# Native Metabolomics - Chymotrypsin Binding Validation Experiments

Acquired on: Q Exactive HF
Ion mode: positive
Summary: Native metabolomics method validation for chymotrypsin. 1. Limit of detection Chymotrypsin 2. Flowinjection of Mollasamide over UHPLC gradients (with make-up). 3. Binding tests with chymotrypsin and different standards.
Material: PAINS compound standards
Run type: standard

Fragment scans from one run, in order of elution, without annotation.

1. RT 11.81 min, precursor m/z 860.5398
abundant [> 30 %]: [100.1127]
less abundant [5–30 %]: [759.4482, 674.3594, 632.3580, 547.2640, 519.2714, 446.2875, 286.1810, 241.1902, 218.1174, 213.1966, 206.1030, 74.0972, 60.0453]

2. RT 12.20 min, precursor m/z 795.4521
abundant [> 30 %]: [795.4526, 777.4421, 577.2850, 559.2746]
less abundant [5–30 %]: [709.3793, 609.3269, 541.2636, 534.2798, 521.2206, 491.2119, 477.2317, 476.2896, 459.2217, 391.1581]

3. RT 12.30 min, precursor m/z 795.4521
abundant [> 30 %]: [795.4525, 777.4418, 577.2848, 559.2741]
less abundant [5–30 %]: [709.3784, 609.3268, 541.2641, 534.2792, 521.2206, 491.2118, 477.2320, 476.2881, 408.2259, 391.1582]

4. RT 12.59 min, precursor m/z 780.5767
abundant [> 30 %]: [74.0972]
less abundant [5–30 %]: [59.0499, 57.0706]
low abundance [≤ 5 %]: [303.3381]

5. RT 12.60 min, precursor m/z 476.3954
abundant [> 30 %]: [74.0972]
less abundant [5–30 %]: [349.3121, 57.0706]
low abundance [≤ 5 %]: [94.9107]

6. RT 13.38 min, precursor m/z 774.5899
abundant [> 30 %]: [371.2224, 163.0393]
less abundant [5–30 %]: [353.2115, 191.1797, 181.0498, 165.0551, 74.0972, 59.0499]
low abundance [≤ 5 %]: [189.1642]

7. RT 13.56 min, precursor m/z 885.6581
abundant [> 30 %]: [482.2926, 454.2958, 436.2851]
less abundant [5–30 %]: [794.5562, 782.9881, 777.6196, 500.3010, 398.2320, 292.1164, 248.1272, 218.0027, 191.1801, 165.0357, 74.0970]

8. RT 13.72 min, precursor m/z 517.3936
abundant [> 30 %]: [229.0016, 214.9863, 213.0066]
less abundant [5–30 %]: [517.3909, 257.0331, 255.0539, 247.0118, 241.0366, 239.0587, 232.9962, 225.0428, 198.9911, 197.0120, 106.9790]

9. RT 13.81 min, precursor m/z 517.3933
abundant [> 30 %]: [229.0016, 214.9864]
less abundant [5–30 %]: [517.3922, 257.0336, 255.0553, 247.0127, 241.0397, 239.0584, 232.9971, 225.0433, 213.0067, 198.9910, 197.0124]
low abundance [≤ 5 %]: [176.9728]

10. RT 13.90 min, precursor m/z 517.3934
abundant [> 30 %]: [229.0017, 214.9858, 213.0067]
less abundant [5–30 %]: [517.3930, 303.3136, 257.0326, 255.0538, 247.0121, 239.0573, 230.9825, 225.0448, 210.9917, 198.9914, 197.0127]

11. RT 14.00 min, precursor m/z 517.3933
abundant [> 30 %]: [229.0019, 214.9867]
less abundant [5–30 %]: [517.3918, 257.0327, 247.0124, 241.0376, 239.0580, 232.9974, 225.0427, 213.0063, 210.9913, 198.9913, 197.0119, 105.9451]

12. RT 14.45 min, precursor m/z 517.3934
abundant [> 30 %]: [229.0016, 214.9866, 213.0069]
less abundant [5–30 %]: [517.3913, 257.0349, 255.0527, 247.0134, 241.0377, 239.0593, 232.9963, 230.9812, 198.9915, 197.0119]
